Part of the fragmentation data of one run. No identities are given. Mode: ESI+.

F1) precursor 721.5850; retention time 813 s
mz_values = [721.5856,704.6374,686.5970,668.6094,666.5728,403.3594,402.3557,386.3300,385.3289,384.3256]
intensity_values = [100,23,4,43,4,5,4,7,3,3]

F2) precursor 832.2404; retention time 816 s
mz_values = [832.2372,638.6171,429.0899,415.0491,355.0699,341.0390,341.0185,281.0538,266.9942,221.0842]
intensity_values = [100,6,17,8,56,7,7,24,5,15]

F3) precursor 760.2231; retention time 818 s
mz_values = [760.2145,701.6124,683.5997,665.5953,401.3510,384.3250,355.2982]
intensity_values = [3,50,21,100,31,34,3]

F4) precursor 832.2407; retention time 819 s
mz_values = [832.2387,503.1046,429.0767,355.0706,341.0144,281.0499,266.9992,221.0851,195.0323,147.0682]
intensity_values = [100,11,10,77,6,21,8,19,7,7]

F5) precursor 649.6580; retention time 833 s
mz_values = [649.6580,590.5854,497.1938,455.2393,395.1929,383.4212,383.3973,366.3766,100.1137]
intensity_values = [100,2,3,6,1,1,41,22,9]

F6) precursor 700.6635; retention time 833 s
mz_values = [683.6121,683.5853,665.5934,664.5778,401.3515,384.3260,367.2967,355.2994,131.0854,105.0705]
intensity_values = [20,7,100,3,31,43,3,8,2,4]

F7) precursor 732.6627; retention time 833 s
mz_values = [701.6157,687.6581,687.6262,683.6190,669.6165,665.5978,403.3656,401.3573,387.3429,384.3245]
intensity_values = [55,11,14,20,46,100,11,38,15,51]

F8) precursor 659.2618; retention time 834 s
mz_values = [659.2598,642.6078,642.5861,641.5872,602.2287,387.3464,386.3403,376.3382,359.3147,358.3028]
intensity_values = [100,7,5,15,4,7,5,4,6,4]

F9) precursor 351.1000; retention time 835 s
mz_values = [351.2180,351.1822,351.1214]
intensity_values = [100,75,25]

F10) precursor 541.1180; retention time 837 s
mz_values = [541.1225,147.0630]
intensity_values = [100,4]

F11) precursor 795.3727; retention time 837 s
mz_values = [795.3732,723.6411,723.6182,723.5917,535.5430,535.5103,198.9704]
intensity_values = [100,2,2,2,1,3,1]

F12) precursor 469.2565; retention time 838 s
mz_values = [353.1459,329.1656,96.9221,80.0530]
intensity_values = [78,100,14,37]

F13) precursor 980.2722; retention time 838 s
mz_values = [980.2804,429.1005,429.0796,369.1193,355.0792,341.0228,341.0080,281.0519,221.0824]
intensity_values = [100,14,10,3,10,4,4,19,3]

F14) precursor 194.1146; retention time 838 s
mz_values = [194.1142,135.0408,116.9655,79.0540,77.0408]
intensity_values = [100,12,11,5,9]

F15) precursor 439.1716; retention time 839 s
mz_values = [439.1721,371.1376,360.3266,318.2689,276.2422,164.0778,133.0625,94.0680,91.0579,80.0529]
intensity_values = [100,12,8,17,14,8,17,6,5,28]

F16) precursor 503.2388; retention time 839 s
mz_values = [486.3545,457.2827,133.0824,122.0961]
intensity_values = [100,39,42,30]

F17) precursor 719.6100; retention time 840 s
mz_values = [719.6044,702.6222,684.6129,666.6009,665.5953,595.2590,402.3573,401.3541,385.3310,384.3263]
intensity_values = [50,49,18,100,4,4,20,17,21,12]

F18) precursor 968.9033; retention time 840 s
mz_values = [951.9258,951.8759,950.8764,668.6102,667.6071,403.3687,401.3590,386.3374,385.3315,384.3254]
intensity_values = [13,100,14,19,91,19,29,14,15,26]

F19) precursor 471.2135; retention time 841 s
mz_values = [413.2519,335.1263,98.9168,90.9740,81.0528,80.0515]
intensity_values = [30,55,22,14,27,100]

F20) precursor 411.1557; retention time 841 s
mz_values = [353.1345,248.2042,217.0175,217.0081,121.0613,89.0591,80.9514,80.9469,80.0508]
intensity_values = [100,16,29,15,7,13,12,13,3]

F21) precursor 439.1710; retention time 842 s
mz_values = [371.1578,360.3358,360.3224,354.1403,318.2745,276.2304,145.0625,133.0654,94.0676,80.0503]
intensity_values = [100,39,99,52,37,35,25,56,30,95]

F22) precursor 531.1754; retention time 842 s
mz_values = [531.1764,395.1780]
intensity_values = [100,21]

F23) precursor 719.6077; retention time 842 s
mz_values = [719.6111,702.6205,684.6380,684.6080,666.5979,402.3561,401.3519,385.3294,384.3260,356.2960]
intensity_values = [62,54,2,18,100,18,11,23,16,2]

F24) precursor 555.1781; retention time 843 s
mz_values = [555.1831,497.1970,497.1824,418.1787,396.1782,372.0972,356.0778,210.0700,81.0545,80.0511]
intensity_values = [100,6,10,10,3,3,9,3,5,20]

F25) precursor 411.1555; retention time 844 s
mz_values = [411.1509,353.1396,217.1098,217.0164,80.9465,80.0535]
intensity_values = [100,10,3,10,1,5]

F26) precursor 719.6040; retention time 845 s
mz_values = [719.6057,702.6208,684.6088,666.6002,402.3599,401.3519,385.3281,384.3254,356.3005,355.2992]
intensity_values = [56,48,25,100,21,15,27,19,2,3]

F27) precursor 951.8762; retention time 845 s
mz_values = [951.8892,793.5021,667.6181,667.5756,403.3796,401.3349,386.3732,386.3468,384.3311,384.3147]
intensity_values = [51,3,100,9,2,5,2,42,12,13]

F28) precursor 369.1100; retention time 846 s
mz_values = [369.1117,198.1889,164.9264,152.0576,145.0652,133.0672,121.0689,106.9514,105.0717,96.9208]
intensity_values = [100,6,4,4,4,3,3,4,3,4]

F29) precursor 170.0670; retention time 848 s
mz_values = [129.0400,110.0095,96.9897,86.9942,84.9608,68.9840,66.0210]
intensity_values = [3,17,3,30,2,100,11]

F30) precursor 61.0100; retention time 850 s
mz_values = [56.9714,56.9658,55.9609,54.4985,50.9897,49.9911,49.5029,45.0001,43.0209,40.4970]
intensity_values = [9,9,20,10,20,6,6,21,100,97]

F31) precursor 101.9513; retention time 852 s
mz_values = [101.9481,74.0978,71.9536,60.0461,58.0673,55.9593,43.0581,43.0220,42.0395,41.0417]
intensity_values = [30,8,49,28,25,100,24,82,30,30]

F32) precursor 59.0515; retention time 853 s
mz_values = [59.0511,53.0150,44.0293,43.0218,42.0141,41.0417]
intensity_values = [20,3,9,100,17,14]

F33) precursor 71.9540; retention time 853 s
mz_values = [71.9533,55.9590,43.9554]
intensity_values = [98,100,7]

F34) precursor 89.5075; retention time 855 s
mz_values = [82.9972,82.9423,81.9384,79.9438,72.9382,71.9302,68.9942,55.9376,53.9442]
intensity_values = [5,3,100,3,12,9,4,34,3]

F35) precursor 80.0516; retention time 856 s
mz_values = [80.0514,78.0359,53.0418,51.0263,50.0196]
intensity_values = [100,10,33,11,3]

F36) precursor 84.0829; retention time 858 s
mz_values = [57.9364,43.0577,42.0374,41.0418]
intensity_values = [21,16,100,35]

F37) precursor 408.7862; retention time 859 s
mz_values = [363.1145,318.7885,274.7975,246.8056,230.9001,218.8694,217.0545,215.7855,200.8686,172.8628]
intensity_values = [15,65,16,37,14,63,15,38,17,100]

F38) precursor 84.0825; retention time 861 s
mz_values = [57.9362,43.0577,42.0373,41.9126,41.0415]
intensity_values = [10,10,100,3,24]

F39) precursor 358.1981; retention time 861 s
mz_values = [341.1017,241.0900,214.9116,199.8154,176.8895,170.8699,149.0193,91.0547,80.0511,69.0747]
intensity_values = [30,9,8,11,8,14,7,14,100,6]

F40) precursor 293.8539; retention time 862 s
mz_values = [252.8264,186.8812,174.0351,172.8628,162.8317,156.8864,143.8571,130.9796,84.9622,72.9389]
intensity_values = [41,29,21,94,25,27,22,100,45,40]

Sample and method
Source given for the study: unidentified soil organisms
Instrument: TripleTOF 5600
Method: positive mode, TripleTOF 5600
Material: soil
Dataset: Nitrogen deposition soil samples
